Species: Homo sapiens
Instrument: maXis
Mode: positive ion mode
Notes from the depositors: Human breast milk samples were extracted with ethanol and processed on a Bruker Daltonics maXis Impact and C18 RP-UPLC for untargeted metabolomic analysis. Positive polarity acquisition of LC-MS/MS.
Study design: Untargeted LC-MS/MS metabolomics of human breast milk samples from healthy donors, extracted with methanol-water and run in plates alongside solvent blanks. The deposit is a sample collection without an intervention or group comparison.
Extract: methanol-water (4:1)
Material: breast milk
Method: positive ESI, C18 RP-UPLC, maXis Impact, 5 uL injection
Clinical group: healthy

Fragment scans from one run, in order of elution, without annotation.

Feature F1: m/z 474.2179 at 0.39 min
strong (>30%): 132.101
medium (5-30%): 86.097 145.051 163.059 133.105
weak (<5%): 127.039

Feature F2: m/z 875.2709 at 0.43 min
strong (>30%): 362.097
medium (5-30%): 363.099 533.155 353.092
weak (<5%): 533.654 364.094 534.155

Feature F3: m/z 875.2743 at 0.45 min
strong (>30%): 362.096
medium (5-30%): 533.154 363.099
weak (<5%): 353.092 533.655 364.097 272.065 281.068

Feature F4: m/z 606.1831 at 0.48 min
strong (>30%): 362.097 435.125 272.066 264.067 353.090
medium (5-30%): 263.060 200.045 182.034 191.040 354.092

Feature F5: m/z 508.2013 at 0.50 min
strong (>30%): 120.080 166.086 365.107
medium (5-30%): 264.067 279.040 163.058 121.086 191.037 145.049 182.032

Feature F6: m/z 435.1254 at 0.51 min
strong (>30%): 191.039 279.036 182.034 263.061 261.028 353.094 272.067 362.100 264.067
medium (5-30%): 281.070

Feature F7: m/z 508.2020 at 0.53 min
strong (>30%): 166.086 365.104 120.081
medium (5-30%): 264.066 191.038 279.040 362.097 263.059 337.100 200.048

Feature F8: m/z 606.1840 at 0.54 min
strong (>30%): 362.094 272.064 435.127
medium (5-30%): 264.069 353.095 200.046 321.049 191.041 281.074 273.075

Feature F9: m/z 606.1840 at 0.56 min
strong (>30%): 362.096 435.123
medium (5-30%): 353.091 281.074 191.040 272.065 264.065 273.070 200.044 344.081

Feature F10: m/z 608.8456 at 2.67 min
strong (>30%): 608.847 552.289 301.075 436.190 175.118 552.805 299.137 367.137 302.074
medium (5-30%): 199.112

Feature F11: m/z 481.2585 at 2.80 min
strong (>30%): 413.239 316.187 110.071 199.106 436.195
medium (5-30%): 219.136 414.247 212.107 195.114 171.113

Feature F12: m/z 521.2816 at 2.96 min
strong (>30%): 136.075 237.123
medium (5-30%): 400.230 192.103 207.115 226.118 235.118 383.214 299.137 193.098

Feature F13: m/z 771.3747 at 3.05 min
strong (>30%): 771.376 601.327 264.095 602.337 211.142 184.107
medium (5-30%): 762.378 217.080 212.101 282.104

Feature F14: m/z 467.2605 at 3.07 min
strong (>30%): 252.109 110.071 205.117 379.170 159.112 448.227 169.095 237.135 351.201 405.217

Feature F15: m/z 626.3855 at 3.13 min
strong (>30%): 623.031 626.385
medium (5-30%): 624.031 197.128 325.191 169.134 495.285 622.041 313.189 228.130

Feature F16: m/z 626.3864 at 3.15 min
strong (>30%): 623.029
medium (5-30%): 624.036 626.391 424.255 541.008 197.128 325.189 313.189 228.133 169.132

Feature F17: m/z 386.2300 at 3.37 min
strong (>30%): 197.103 214.129 285.202 313.198
medium (5-30%): 356.240 312.213 296.170 169.132 198.106 172.107

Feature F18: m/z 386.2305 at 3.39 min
strong (>30%): 197.103 214.129 285.203
medium (5-30%): 313.198 356.241 172.107 296.170 312.216 215.134 138.065

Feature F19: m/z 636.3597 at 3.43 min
strong (>30%): 420.229 110.072 183.149 588.349 294.182 448.231 252.109 393.213 208.109 211.141

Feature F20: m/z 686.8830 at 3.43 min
strong (>30%): 230.114 183.148 211.145 365.206 413.730 282.180 119.081 252.110 334.186
medium (5-30%): 205.120

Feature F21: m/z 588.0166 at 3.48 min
strong (>30%): 400.233 383.202 226.115 354.177 551.394 243.145 366.176 233.124 337.155 497.209

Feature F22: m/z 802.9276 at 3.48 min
strong (>30%): 345.176 226.118
medium (5-30%): 327.162 346.173 356.217 436.260 198.121 598.306 243.133 183.148

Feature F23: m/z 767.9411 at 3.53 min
strong (>30%): 211.144 767.940 660.344 183.148 606.326
medium (5-30%): 606.830 226.120 383.204 354.179 324.226

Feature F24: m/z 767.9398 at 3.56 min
strong (>30%): 211.142 767.937 660.344 183.148 606.328 400.230
medium (5-30%): 226.115 383.204 453.249 663.380

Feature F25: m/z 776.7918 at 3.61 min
strong (>30%): 551.391 354.177 226.118 414.235 200.102 201.086 453.246 218.113 233.128 502.815

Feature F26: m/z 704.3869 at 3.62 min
strong (>30%): 542.271 266.124 379.210 183.149 543.272 448.230
medium (5-30%): 110.072 361.199 211.144 252.108

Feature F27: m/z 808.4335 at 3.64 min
strong (>30%): 280.167 691.356 578.271 183.149 476.236 448.235 572.326 211.143 427.708 205.118

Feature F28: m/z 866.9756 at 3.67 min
strong (>30%): 866.974 261.124
medium (5-30%): 589.299 233.128 415.255 360.192 659.352 298.176 280.165 211.143

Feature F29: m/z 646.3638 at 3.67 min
strong (>30%): 199.145 171.150 227.103 340.184 169.133 226.119 197.128 129.102 115.086 248.158

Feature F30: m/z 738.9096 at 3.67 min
strong (>30%): 211.144 738.908 244.166 226.118 183.148
medium (5-30%): 340.188 600.269 198.125 212.147 169.134

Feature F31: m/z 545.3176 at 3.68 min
strong (>30%): 354.176 226.117 400.230 383.206 337.105 185.164 175.118 198.123 453.244 183.150

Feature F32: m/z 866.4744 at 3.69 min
strong (>30%): 866.474 261.122 589.301
medium (5-30%): 415.254 233.129 197.127 360.192 169.132 426.234 659.349

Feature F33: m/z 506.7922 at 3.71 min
strong (>30%): 183.151 116.072 211.143 447.236
medium (5-30%): 350.194 215.136 86.097 354.178 226.119 346.187

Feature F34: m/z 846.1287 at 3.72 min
strong (>30%): 205.118 280.165 183.148 804.437 169.133 211.143 448.228 691.358 729.407 532.780

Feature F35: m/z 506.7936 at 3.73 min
strong (>30%): 183.149 211.142 116.070
medium (5-30%): 447.231 354.174 226.118 350.193 336.186 348.163 329.188

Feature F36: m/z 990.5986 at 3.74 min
strong (>30%): 990.598 552.314
medium (5-30%): 453.243 875.534 354.177 667.380 226.118 876.539 776.464 553.324

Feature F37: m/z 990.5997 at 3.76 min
strong (>30%): 990.598 453.244 875.534 552.313 354.180
medium (5-30%): 211.145 776.462 553.310 876.533 226.117

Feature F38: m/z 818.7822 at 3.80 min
strong (>30%): 199.144 171.148 226.118
medium (5-30%): 169.133 312.229 211.145 136.076 197.127 715.046 714.708

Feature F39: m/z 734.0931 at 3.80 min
strong (>30%): 354.176 213.161 453.246 185.165 552.317 183.148 200.102 226.117 310.213 201.089

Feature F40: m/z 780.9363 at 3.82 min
strong (>30%): 226.118 227.106 367.234 169.096 268.165 198.125
medium (5-30%): 679.416 185.128 197.129 468.248

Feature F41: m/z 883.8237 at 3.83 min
strong (>30%): 572.329 280.166 199.180 729.403 205.118 183.148 862.480 448.230 589.321 230.113

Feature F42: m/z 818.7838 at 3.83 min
strong (>30%): 199.143 171.149 226.118 169.133
medium (5-30%): 197.128 198.125 227.103 312.227 340.187 211.143

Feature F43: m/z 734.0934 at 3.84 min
strong (>30%): 354.177 185.164 226.118 453.248 183.149 200.102 552.315 201.086 213.158 310.212

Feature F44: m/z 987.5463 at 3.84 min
strong (>30%): 987.548 214.156 242.149 405.213 426.236
medium (5-30%): 862.482 169.134 197.128 830.436 136.077

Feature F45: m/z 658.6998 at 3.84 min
strong (>30%): 214.155 252.109 183.150 205.121 197.129 280.164 242.150 136.075 224.137 405.217

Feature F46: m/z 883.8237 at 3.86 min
strong (>30%): 205.118 862.476 197.127 280.164 199.180 448.229 804.439 729.403 169.133 183.147

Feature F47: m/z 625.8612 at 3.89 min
strong (>30%): 623.029 233.128 354.179 226.120 453.246 261.122 116.070 622.031
medium (5-30%): 552.312 624.033

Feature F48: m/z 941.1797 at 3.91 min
strong (>30%): 268.164 367.236 480.320 226.119 169.096 200.103 467.263 566.326 679.414
medium (5-30%): 368.189

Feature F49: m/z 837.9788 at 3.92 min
strong (>30%): 199.144 584.304 171.149 682.372 226.118 584.810 244.166 682.869
medium (5-30%): 169.136 312.228

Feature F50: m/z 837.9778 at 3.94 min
strong (>30%): 199.143 226.120 244.166 584.306 171.147 169.132 682.367 312.227 584.809 409.277

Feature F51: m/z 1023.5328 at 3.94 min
strong (>30%): 366.138 204.087 138.056 168.064 186.078
medium (5-30%): 367.141 126.057 205.089 199.173 784.952

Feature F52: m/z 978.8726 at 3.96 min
strong (>30%): 226.118 367.233 268.165 480.319 313.185 169.095 792.493 580.342 978.875 381.247

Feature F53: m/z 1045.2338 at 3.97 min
strong (>30%): 372.151 426.235 785.448 243.109 485.237 862.479 784.943 572.325 572.835 169.133

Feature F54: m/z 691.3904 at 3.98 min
strong (>30%): 199.179 227.175 280.165 183.148 448.230 205.119 169.133 197.128 252.112 501.805

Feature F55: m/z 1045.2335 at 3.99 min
strong (>30%): 243.110 372.152 485.236 426.234 862.478 572.331 784.946 785.447 298.175 280.167

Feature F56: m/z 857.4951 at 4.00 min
strong (>30%): 660.347 606.327 226.119 606.832 661.346 369.192 759.419 300.173 272.176 383.203

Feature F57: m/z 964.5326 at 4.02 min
strong (>30%): 243.134 572.332 426.234 280.164 169.133 215.138 356.221 862.481 205.118 415.257

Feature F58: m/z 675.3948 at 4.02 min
strong (>30%): 233.127 226.117 453.245 354.180 261.122 552.314 211.144 116.070
medium (5-30%): 355.175 185.160

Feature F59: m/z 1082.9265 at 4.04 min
strong (>30%): 862.477 784.940 485.234 426.233 785.444 839.952 598.318 839.449 729.406 572.327

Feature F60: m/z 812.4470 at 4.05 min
strong (>30%): 205.118 280.164 230.113 183.150 365.202 485.236 211.145 572.329 169.133 729.407

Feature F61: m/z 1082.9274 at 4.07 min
strong (>30%): 426.234 862.473 485.236 572.827 572.325 197.130 729.409 598.316 840.454 1082.925

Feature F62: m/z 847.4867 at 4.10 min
strong (>30%): 226.118 199.180 410.237 268.165 227.174 227.104 677.399 198.126 776.461 183.149

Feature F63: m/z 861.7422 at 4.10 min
strong (>30%): 226.118 199.181 410.243 776.465 227.102 268.165 677.404
medium (5-30%): 230.153 777.472 445.278

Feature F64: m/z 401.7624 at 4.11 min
strong (>30%): 251.150 223.155 110.071 178.133
medium (5-30%): 183.150 252.156 211.147 111.077 184.152 324.231

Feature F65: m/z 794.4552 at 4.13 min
strong (>30%): 660.345 226.119 759.414
medium (5-30%): 354.178 661.347 383.203 323.173 760.417 226.156 648.445

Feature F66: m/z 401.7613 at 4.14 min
strong (>30%): 223.156 251.150 110.073 178.136
medium (5-30%): 252.154 86.099 132.102 183.148 111.076 206.129

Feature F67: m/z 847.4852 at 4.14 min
strong (>30%): 199.180 227.174 243.108 205.117 183.149 729.409 372.153 280.164
medium (5-30%): 211.145 448.228

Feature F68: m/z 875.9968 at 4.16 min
strong (>30%): 200.139 228.134 341.217 226.119 410.242
medium (5-30%): 169.133 750.451 367.235 211.144 198.122

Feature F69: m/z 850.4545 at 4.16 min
strong (>30%): 199.179 227.174 243.108 110.072 211.145 372.151 183.148 415.255
medium (5-30%): 598.320 252.108

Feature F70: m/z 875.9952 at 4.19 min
strong (>30%): 200.140 228.132 244.127 341.217 211.145 226.118 410.241 136.077 336.152
medium (5-30%): 227.103

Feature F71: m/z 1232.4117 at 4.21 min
strong (>30%): 366.139 168.065 138.055
medium (5-30%): 204.086 126.054 367.143 186.075
weak (<5%): 569.211 205.090 368.143

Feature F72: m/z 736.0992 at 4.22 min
strong (>30%): 244.131
medium (5-30%): 323.168 507.219 226.119 217.136 226.156 211.144 183.152 116.074 129.104

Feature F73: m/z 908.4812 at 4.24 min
strong (>30%): 268.129 286.140 573.324 908.481 381.214 371.229 399.221 507.220 845.433
medium (5-30%): 215.138

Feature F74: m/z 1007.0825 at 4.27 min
strong (>30%): 1007.081 244.129 354.179 468.219
medium (5-30%): 197.130 608.375 325.188 156.077 424.256 495.293

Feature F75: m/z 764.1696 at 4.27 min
strong (>30%): 226.119 233.128 507.223 354.173 133.061 640.379 300.170 226.158
medium (5-30%): 129.103 217.134

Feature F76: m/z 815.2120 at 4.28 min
strong (>30%): 226.117 410.241 776.467 198.123
medium (5-30%): 649.681 199.180 227.101 578.322 677.399 367.238

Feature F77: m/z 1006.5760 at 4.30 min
strong (>30%): 244.128 1006.577 504.244
medium (5-30%): 354.176 468.219 147.076 245.131 505.245 453.239 495.294

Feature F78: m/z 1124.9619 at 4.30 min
strong (>30%): 228.133 200.139 410.240 750.447 1124.967 341.218
medium (5-30%): 226.120 211.143 282.182 367.234

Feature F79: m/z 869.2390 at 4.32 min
strong (>30%): 199.180 227.175 280.164 205.117 183.148 448.233 136.077 862.477 252.109 211.143

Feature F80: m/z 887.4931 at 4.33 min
strong (>30%): 226.118 298.211 185.128 280.164 341.184 211.145 862.477
medium (5-30%): 183.148 205.118 436.253

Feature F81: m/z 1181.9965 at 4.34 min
strong (>30%): 298.212 185.129 1143.650 1144.651 426.233 785.440 784.938
medium (5-30%): 988.047 988.556 415.255

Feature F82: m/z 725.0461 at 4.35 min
strong (>30%): 268.128 286.140 133.060 226.118 507.220 226.154 217.134 371.231 399.222 227.065

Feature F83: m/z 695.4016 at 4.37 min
strong (>30%): 354.176 396.224 156.076 325.185 509.308 468.218 622.389 257.124 581.304 169.133

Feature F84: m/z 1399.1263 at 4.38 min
strong (>30%): 1399.123
medium (5-30%): 226.121 341.182 415.261 862.480
weak (<5%): 448.231 529.297 252.110 1261.044 325.187

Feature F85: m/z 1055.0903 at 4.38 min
strong (>30%): 1055.086 110.071 716.919 280.165 474.805 418.258 862.474 722.430 835.513 415.257

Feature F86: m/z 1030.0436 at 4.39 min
strong (>30%): 1030.041 268.129 286.139 381.213 399.222 815.449 371.229
medium (5-30%): 507.223 185.092 816.449

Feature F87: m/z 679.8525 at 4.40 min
strong (>30%): 507.222 226.118 116.069 268.129 245.126 381.211 286.142 508.228
medium (5-30%): 198.122 229.157

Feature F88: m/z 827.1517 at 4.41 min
strong (>30%): 226.120 776.459 584.305 340.183 584.806 199.178 227.173 677.400 410.240 169.132

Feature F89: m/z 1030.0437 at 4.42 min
strong (>30%): 1030.042 286.140 268.129 381.212 399.222 371.228 815.451 507.222
medium (5-30%): 185.092 816.447

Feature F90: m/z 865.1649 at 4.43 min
strong (>30%): 228.133 200.139 341.220 226.118 584.307 410.238 584.807
medium (5-30%): 244.163 776.471 268.164

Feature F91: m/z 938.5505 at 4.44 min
strong (>30%): 217.118 331.160 659.888
medium (5-30%): 603.347 721.456 834.548 716.432 716.936 297.106 218.120

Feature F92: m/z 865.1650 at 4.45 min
strong (>30%): 228.133 200.140 226.118 410.238 584.305 341.217 244.165
medium (5-30%): 227.103 299.210 183.148

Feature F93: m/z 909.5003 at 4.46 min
strong (>30%): 815.447 577.324 203.121 507.222 226.118 217.133 816.456 836.527 830.433 155.117

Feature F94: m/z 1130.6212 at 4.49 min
strong (>30%): 244.131 504.245 600.315 408.223 572.829 784.943 572.325 426.237
medium (5-30%): 863.474 205.117

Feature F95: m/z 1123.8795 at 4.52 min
strong (>30%): 244.129 504.244
medium (5-30%): 600.318 436.256 226.118 501.251 505.250 245.133 946.530 354.174

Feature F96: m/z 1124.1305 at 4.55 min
strong (>30%): 244.130 504.247 600.314
medium (5-30%): 323.168 1035.554 505.248 354.172 773.433 603.316 204.089

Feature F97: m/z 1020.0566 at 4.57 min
strong (>30%): 325.186 169.133 396.223 197.128 509.310 143.117 572.329 622.389
medium (5-30%): 977.530 977.781

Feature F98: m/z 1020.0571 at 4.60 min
strong (>30%): 169.135 325.189 396.222 197.128 183.149 974.034 509.304 143.117 622.388 211.144

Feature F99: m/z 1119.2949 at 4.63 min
strong (>30%): 226.117 341.181 410.239 473.240
medium (5-30%): 453.239 183.148 268.167 211.144 227.123 367.239

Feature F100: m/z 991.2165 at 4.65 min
strong (>30%): 226.118 211.142 244.129 326.208 245.131 991.217 181.098 436.254 527.323
medium (5-30%): 312.190
